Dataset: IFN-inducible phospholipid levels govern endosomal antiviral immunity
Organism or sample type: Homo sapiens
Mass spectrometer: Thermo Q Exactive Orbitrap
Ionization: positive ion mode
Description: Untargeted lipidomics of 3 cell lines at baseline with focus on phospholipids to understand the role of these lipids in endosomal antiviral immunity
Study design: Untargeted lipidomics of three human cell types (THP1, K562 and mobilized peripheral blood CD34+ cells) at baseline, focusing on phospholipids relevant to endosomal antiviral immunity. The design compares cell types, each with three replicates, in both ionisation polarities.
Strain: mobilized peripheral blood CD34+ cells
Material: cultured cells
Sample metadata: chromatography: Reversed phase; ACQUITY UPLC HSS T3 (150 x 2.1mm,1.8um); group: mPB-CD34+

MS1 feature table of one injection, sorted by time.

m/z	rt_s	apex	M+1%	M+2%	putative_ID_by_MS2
316.2122	90	5.2e5	-	-	C16H30NO5+
183.0783	99	7.2e5	20	2
159.0419	99	1.6e5	6	-
170.1541	101	3.3e5	-	-
155.1544	106	1.3e6	-	-	C9H19N2+
485.3591	113	1.6e5	33	5
181.0286	126	3.4e5	-	-
139.9881	126	1.9e5	6	-
466.1761	143	1.9e5	18	-
139.9881	146	1.7e5	-	-
199.9993	155	4.8e5	-	-
445.2336	165	4.8e5	27	-
199.0014	165	2.9e5	-	-
387.1804	165	1.7e5	23	-
139.9881	172	1.8e5	-	-
140.9859	172	1.6e5	-	-
158.1541	177	1.5e5	9	-
169.1701	185	6.7e5	-	-
343.2958	223	9.0e5	20	-
240.2324	223	2.1e5	15	-
383.2687	226	3.1e6	18	4
455.3879	226	1.1e6	26	-
441.3723	226	9.7e5	24	-
412.3204	226	8.9e5	21	-
311.1265	226	6.2e5	11	4
426.3359	226	4.9e5	21	-
469.4037	226	3.9e5	26	-
471.3833	226	2.2e5	25	-
485.3986	226	1.5e5	-	-
599.2637	226	1.4e5	23	-
354.2853	227	2.4e5	17	-	C17H40NO6+
301.2851	243	2.8e6	18	2
240.2323	243	3.9e5	15	-
169.1701	260	1.2e6	-	-
304.3000	261	2.2e5	21	2	C21H38N+
169.1700	289	1.3e6	-	-
304.2999	290	8.0e6	23	3	C21H38N [M]+
371.3270	296	3.0e5	23	-
279.1592	298	3.7e5	17	2
149.0235	298	3.1e5	9	-
267.1721	300	1.4e5	12	-
478.3219	302	1.6e5	36	-
169.1700	303	1.2e6	-	-
170.1541	304	4.1e5	-	-
810.5572	305	2.1e5	45	14	C41H80NO14+
766.5310	311	2.9e5	45	-
722.5049	313	4.3e5	42	11
169.1700	315	1.2e6	-	-
645.4110	315	9.9e5	40	11	C36H57N2O8+
604.3846	315	3.6e5	39	10
609.3399	315	2.9e5	41	-
678.4787	316	5.0e5	40	11
347.3633	316	1.9e5	20	-
230.2480	316	9.0e5	15	-
329.3163	320	8.2e5	19	2
634.4526	322	5.7e5	36	9	Nonoxynol-9, C33H60O10 [M+NH4]+
590.4264	326	5.8e5	35	8
546.4003	331	5.0e5	32	7	C29H56NO8+
502.3740	337	4.2e5	28	6
458.3477	342	2.7e5	30	5
556.4423	351	1.9e5	30	6	C28H62NO9+
209.2014	357	2.8e5	14	-
512.4162	357	2.1e5	35	-	C26H58NO8+
332.3312	358	2.0e6	25	3	C23H42N [M]+
197.2014	362	2.5e6	13	-
468.3899	362	2.2e5	26	4
658.5102	363	1.4e5	37	-
614.4841	367	2.0e5	35	9
496.3401	369	2.1e5	27	-	LPC 16:0, C24H50NO7P [M+H]+
424.3634	369	1.4e5	23	-
570.4578	371	3.0e5	29	6	C29H64NO9+
526.4317	378	3.5e5	29	6	C27H60NO8+
522.3558	380	1.8e5	31	6	LPC 18:1, C26H52NO7P [M+H]+
482.4054	384	3.8e5	26	5	C25H56NO7+
326.3782	384	2.4e5	24	-
438.3790	391	2.5e5	23	4
410.3741	393	1.6e5	24	-
628.4994	394	1.5e5	36	10
584.4734	400	2.0e5	34	7
258.2793	404	2.0e5	18	-
540.4474	405	2.9e5	27	6
496.4211	411	3.2e5	30	5
360.3625	419	3.8e5	26	4
452.3947	419	2.1e5	26	4
412.3898	434	1.7e5	25	-
153.1388	454	5.0e5	-	-	C9H17N2+
444.3797	456	9.8e5	26	4
408.3085	456	1.7e5	27	-
228.1960	457	3.2e5	15	-	C13H26NO2+
444.3796	470	8.6e5	27	4
228.1959	470	3.3e5	15	-	C13H26NO2+
408.3083	470	1.5e5	25	-
132.1384	482	5.1e6	-	-	C7H18NO+
221.2224	482	1.4e6	-	-
207.2068	482	1.9e5	11	-
310.3105	489	3.5e5	21	-
170.1540	491	5.1e5	-	-
381.2976	491	2.1e5	22	-
235.2380	497	4.0e6	13	1
249.2536	497	2.9e6	13	-
336.3260	500	1.5e5	22	-	C22H42NO+
222.2257	501	1.6e5	-	-
169.1700	503	1.7e6	-	-
391.2842	503	7.0e5	26	4
449.3374	503	2.0e5	27	5
413.2662	503	1.8e5	26	-
149.0234	503	1.5e5	8	-
371.3156	507	4.7e5	25	4
393.2977	507	1.6e5	26	-
170.1540	517	5.8e5	-	-
902.5754	522	4.1e5	52	14
625.5193	522	2.3e5	42	11
907.5307	522	2.1e5	49	-
338.3416	528	9.2e6	24	3
360.3236	528	9.9e5	23	3
675.6760	528	2.6e5	44	-
321.3153	528	1.8e5	23	-
396.3950	528	1.3e5	25	-
419.3156	531	2.6e5	25	-
880.5908	540	1.9e5	50	17
603.5346	540	1.6e5	45	10
904.5905	542	1.5e6	53	16
627.5346	542	9.6e5	44	10
909.5458	542	7.7e5	52	17
887.5641	542	4.9e5	52	15
931.5280	542	2.4e5	48	15
170.1540	542	7.5e5	-	-
675.5434	542	1.7e5	41	12	SM 32:1;O2, C37H75N2O6P [M+H]+
906.6060	549	1.8e5	57	20
139.9880	550	1.9e5	5	-
200.0595	551	3.0e5	-	-
704.5224	552	1.8e5	-	-	PC 30:1, C38H74NO8P [M+H]+
754.5380	554	2.6e5	46	-
219.0301	554	2.3e5	-	-
219.0904	554	1.7e5	-	-
730.5380	556	3.6e5	46	12	PC 32:2, C40H76NO8P [M+H]+
932.6220	556	1.8e5	56	17
605.5501	557	1.9e5	43	9	C39H74O5 [M+H-H2O]+
882.6063	557	1.6e5	53	-	PI 36:1, C45H85O13P [M+NH4]+
780.5535	558	4.5e5	49	-	C44H78NO8P [M+H]+
447.3469	560	4.4e5	30	-
366.3731	561	1.7e5	28	-
531.4080	561	1.7e5	32	-
806.5692	565	5.1e5	55	18	C46H81NO8P+
703.5746	570	6.0e6	44	11
725.5564	570	1.4e6	41	10
756.5534	570	3.5e5	48	-	PC 34:3, C42H78NO8P [M+H]+
810.5324	570	1.7e5	46	-
764.5193	570	1.3e5	45	-
706.5378	570	9.9e5	43	10	PC 30:0, C38H76NO8P [M+H]+
728.5198	570	1.9e5	45	-
790.5601	572	2.5e5	45	13
732.5532	575	2.2e6	43	11
754.5352	575	4.3e5	45	-
832.5824	577	2.0e5	54	-	C48H82NO8P [M+H]+
782.5686	578	3.8e6	48	-
170.1540	578	9.2e5	-	-
804.5505	578	7.1e5	51	-
858.5999	578	4.7e5	54	16	PC 42:8, C50H84NO8P [M+H]+
889.5282	578	1.3e5	39	-
169.1700	579	2.6e6	-	-
705.5900	579	6.1e5	44	11
690.5066	579	1.5e5	55	-
758.5688	580	4.2e6	46	12	PC 34:2, C42H80NO8P [M+H]+
780.5507	580	7.2e5	49	-
816.6214	580	1.5e5	44	10
808.5841	581	4.4e6	52	-
830.5662	581	7.5e5	54	-
866.6372	581	1.5e5	57	17
790.5344	581	1.3e5	58	-	C45H77NO8P+
740.5221	582	1.0e6	45	-
762.5033	582	1.8e5	39	-
784.5841	584	3.8e6	47	14
806.5661	584	6.1e5	53	-
716.5221	584	5.1e5	44	13	C39H75NO8P+
834.5999	585	5.9e5	52	-	C48H85NO8P+
884.6153	585	1.4e5	56	-	PC 44:9, C52H86NO8P [M+H]+
766.5375	586	3.8e6	49	13
788.5190	586	7.0e5	46	-	C43H76NNaO8P+
746.5690	586	2.3e5	47	11
810.5011	586	1.4e5	48	-
742.5377	587	1.2e6	45	11	PE 36:3, C41H76NO8P [M+H]+
764.5188	587	2.5e5	47	-
772.5846	590	1.4e5	56	12	C43H83NO8P+
748.5272	591	1.7e5	46	-
792.5532	594	6.1e5	50	-
832.5819	594	3.4e5	51	-	C48H82NO8P [M+H]+
731.6058	594	3.1e5	46	-	SM 36:1;O2, C41H83N2O6P [M+H]+
860.6154	594	1.8e5	55	-
734.5688	594	2.9e6	44	12
169.1699	594	2.9e6	-	-
756.5509	594	4.6e5	44	-
768.5894	594	3.0e5	59	-
155.1543	596	7.8e6	-	-	C9H19N2+
724.5271	596	2.7e6	45	12
746.5091	596	4.2e5	44	-
794.6049	596	4.1e5	56	17	PC O-38:5, C46H84NO7P [M+H]+
858.5970	596	1.9e5	57	-
760.5843	597	1.1e7	48	13	PC 34:1, C42H82NO8P [M+H]+
782.5662	597	1.6e6	45	-	C42H82NNaO8P+
833.6518	597	2.2e5	62	16
867.5434	597	2.0e5	47	15
836.6154	598	1.4e6	54	-
750.5427	598	1.3e6	45	-	C43H77NO7P+
818.6372	598	7.5e5	51	12
772.5244	598	2.0e5	42	-	C43H76NNaO7P+
184.0733	598	1.8e5	-	-
692.5221	598	1.6e5	41	-
798.5399	598	1.5e5	45	-
170.1539	599	1.0e6	-	-
786.5997	599	7.3e6	49	14
718.5376	599	1.7e6	44	11
808.5819	599	1.0e6	49	-
794.5688	599	1.0e6	53	-
844.6529	599	5.1e5	52	15
740.5196	599	2.7e5	41	-
868.6525	601	1.6e5	51	-
810.5995	601	2.3e6	51	-	C46H84NO8P [M+H]+
912.6468	601	1.7e5	64	-
744.5532	603	3.7e6	45	11
766.5351	603	4.9e5	47	-
862.6312	603	2.8e5	57	16
538.5192	603	1.6e5	36	-	Cer 34:1;O2, C34H67NO3 [M+H]+
768.5531	604	7.9e6	48	-
790.5341	604	1.1e6	46	-
812.6142	604	8.1e5	49	14
714.5874	604	2.1e5	45	11
812.5161	604	1.6e5	47	-
816.5505	604	1.5e5	-	-	C45H80NNaO8P+
809.6512	604	1.3e5	48	-
738.5427	605	1.7e5	42	9	PC O-34:5, C42H76NO7P [M+H]+
770.5688	611	1.2e6	48	13
776.5580	611	2.1e5	60	-
746.6053	612	4.3e5	41	12
702.5431	613	3.5e5	42	12
838.6307	614	2.7e5	51	-
774.5404	615	6.6e5	47	-
752.5583	616	3.7e6	48	13
778.5740	616	7.5e5	47	14
864.6470	616	2.9e5	57	-
818.5663	616	2.8e5	46	-	C45H82NNaO8P+
759.6370	616	2.6e5	46	12
368.4251	616	1.8e5	-	-
800.5563	616	1.4e5	44	15
796.5846	616	1.6e6	50	14	C45H83NO8P+
762.6001	616	7.4e5	47	12	PC 34:0, C42H84NO8P [M+H]+
720.5536	616	3.5e5	40	10
785.6523	618	1.8e5	47	-
268.9984	618	1.7e5	-	-
728.5584	618	1.6e5	44	11
788.6156	618	1.7e6	48	14	PC 36:1, C44H86NO8P [M+H]+
811.6679	618	9.4e5	49	-
284.9724	618	1.8e5	-	-
833.6489	618	1.3e5	59	-	C47H91N2NaO6P+
746.5690	619	4.4e6	45	11
768.5512	619	7.3e5	47	-
814.6314	619	4.1e5	51	13	PC 38:2, C46H88NO8P [M+H]+
890.6626	619	2.3e5	58	18	PC 44:6, C52H92NO8P [M+H]+
772.5850	621	3.3e5	46	-
822.5999	621	1.4e5	60	-	C47H85NO8P+
764.5737	623	2.3e6	53	16
663.4534	623	1.4e6	49	11
750.5582	623	1.1e6	52	-
721.5066	623	5.3e5	49	14
680.4801	623	3.8e5	48	11
780.5900	628	9.2e5	53	15
802.5718	628	1.9e5	53	-
600.5198	630	3.3e5	41	10
730.5742	631	2.0e5	50	14
806.6055	632	1.4e5	46	-
813.6836	633	3.8e6	54	14	SM 42:2;O2, C47H93N2O6P [M+H]+
835.6656	633	6.0e5	50	14	C47H93N2NaO6P+
787.6682	635	1.1e6	50	13
586.5405	635	2.0e5	39	-
809.6504	635	1.5e5	45	-
612.5561	637	2.2e5	40	-	DG 34:1, C37H70O5 [M+NH4]+
169.1699	639	3.5e6	-	-
183.1856	639	2.3e6	-	-	C11H23N2+
170.1539	639	1.2e6	-	-
638.5719	639	1.6e5	43	-
628.5512	644	5.9e5	40	9	C37H74NO6+
801.6844	644	1.7e5	45	16
614.5720	651	1.8e5	45	-	DG 34:0, C37H72O5 [M+NH4]+
630.6185	652	1.7e5	49	11	Cer 42:2;O2, C42H81NO3 [M+H-H2O]+
648.6291	653	4.9e5	44	11	Cer 42:2;O2, C42H81NO3 [M+H]+
622.6135	653	1.7e5	37	-	Cer 40:1;O2, C40H79NO3 [M+H]+
815.6998	654	1.3e6	54	14	SM 42:1;O2, C47H95N2O6P [M+H]+
837.6822	654	1.8e5	54	-
772.2739	658	1.5e5	74	51
656.5825	658	8.4e5	43	10	TG 36:0, C39H74O6 [M+NH4]+
642.6033	663	1.5e5	43	-
650.6447	666	5.1e5	46	11	Cer 42:1;O2, C42H83NO3 [M+H]+
632.6342	666	2.1e5	46	9	Cer 42:1;O2, C42H83NO3 [M+H-H2O]+
732.6169	668	1.4e5	51	14
699.5955	668	1.2e6	46	12
757.6485	668	4.0e5	51	14
800.7159	668	3.4e5	55	16
786.7001	668	1.9e5	52	16
684.6136	670	7.1e5	47	12	TG 38:0, C41H78O6 [M+NH4]+
778.6589	672	1.7e5	64	-
184.1890	677	2.9e5	-	-
169.1700	679	3.8e6	-	-
128.1265	679	3.3e5	-	-
712.6448	680	6.2e5	48	14	TG 40:0, C43H82O6 [M+NH4]+
155.1543	681	9.8e6	10	-	C9H19N2+
738.6604	681	2.1e5	47	-
870.7386	687	1.5e5	55	19
740.6760	689	5.6e5	51	12
766.6916	689	3.0e5	55	-	C47H92NO6+
284.2220	691	1.5e5	19	-	C16H30NO3+
183.1857	691	2.4e6	-	-	C11H23N2+
792.7071	691	3.2e5	52	-
156.1576	693	9.6e5	-	-
754.6915	693	2.3e5	56	16	C46H92NO6+
780.7070	693	2.4e5	50	-
818.7228	693	1.8e5	59	-
880.7171	695	7.7e5	65	22
806.7227	695	2.0e5	56	-
863.6905	695	1.3e5	69	-
155.1542	696	1.0e7	-	-	C9H19N2+
170.1732	696	4.2e5	-	-
768.7072	698	5.8e5	52	14
794.7228	698	6.5e5	53	-
700.6269	698	6.2e5	45	12
683.6004	698	1.4e5	-	-
820.7384	700	5.6e5	58	-
782.7228	700	4.7e5	55	15	TG 45:0, C48H92O6 [M+NH4]+
846.7544	700	2.3e5	62	-
155.1542	701	9.6e6	-	-
808.7384	702	3.9e5	55	-
834.7541	702	2.6e5	57	-
796.7383	705	9.3e5	53	17
128.1072	705	2.1e5	-	-
822.7539	705	5.5e5	58	-	TG 48:1, C51H96O6 [M+NH4]+
142.1227	705	3.9e5	-	-
155.1542	707	1.0e7	10	-	C9H19N2+
141.1386	707	8.0e6	0	-
127.1232	707	3.7e6	-	-
170.1540	707	1.7e6	11	1
156.1384	707	8.3e5	-	-	C9H18NO+
142.1420	707	7.3e5	-	-
848.7695	707	4.8e5	60	-	TG 50:2, C53H98O6 [M+NH4]+
874.7852	707	2.7e5	63	-
135.0839	707	2.1e5	-	-
900.8009	707	1.5e5	56	-
810.7540	708	5.7e5	56	16
836.7697	709	2.8e5	60	-
862.7855	710	1.6e5	58	-
153.1387	710	6.3e5	-	-	C9H17N2+
184.1697	712	1.9e5	14	-
824.7696	712	7.0e5	56	16
876.8008	712	4.0e5	61	19	C55H102O6 [M+NH4]+
850.7853	712	4.0e5	58	-
902.8164	712	2.4e5	73	24	TG 54:3, C57H104O6 [M+NH4]+
838.7852	716	2.7e5	56	21
852.8009	720	3.2e5	57	17
878.8165	720	1.9e5	58	-	C55H108NO6+
904.8321	720	1.4e5	65	-
170.1539	721	1.6e6	-	-
135.0839	773	1.5e5	-	-
215.1755	774	1.4e5	-	-	C11H23N2O2+
142.1227	786	2.3e5	-	-
180.1092	786	1.8e5	-	-
153.0903	786	1.6e5	-	-
142.1227	792	2.2e5	-	-
296.0678	805	5.1e5	10	-
268.0609	805	2.1e5	-	-
301.0638	805	1.9e5	25	55
295.0697	805	1.9e5	-	-
210.0077	805	1.4e5	-	-
220.0366	807	3.1e6	5	-
234.0524	807	2.6e6	6	4
225.0325	807	2.3e6	5	54
170.1289	807	1.6e6	9	-
239.0480	807	1.3e6	7	52
217.0622	807	1.0e6	7	10
278.0897	807	8.6e5	5	-
229.0284	807	8.4e5	-	-
234.0887	807	8.3e5	8	27
130.1592	807	8.2e5	9	-	C8H20N+
174.0311	807	7.0e5	-	-
179.0270	807	6.4e5	-	-
160.0168	807	4.8e5	5	-
243.0440	807	4.7e5	-	-
134.0999	807	4.6e5	-	-
157.0046	807	4.4e5	-	-
277.2850	807	4.1e5	13	-
215.0577	807	4.0e5	-	-
198.0312	807	3.8e5	-	-
215.0038	807	3.6e5	-	-
219.0389	807	3.5e5	-	-
197.0377	807	3.3e5	-	-
181.0239	807	3.3e5	-	-
217.0008	807	3.0e5	-	-
222.0580	807	2.9e5	-	-
292.1052	807	2.8e5	-	-
217.0258	807	2.5e5	-	-
239.0843	807	2.4e5	-	-
183.0229	807	2.4e5	-	-
173.0331	807	2.3e5	-	-
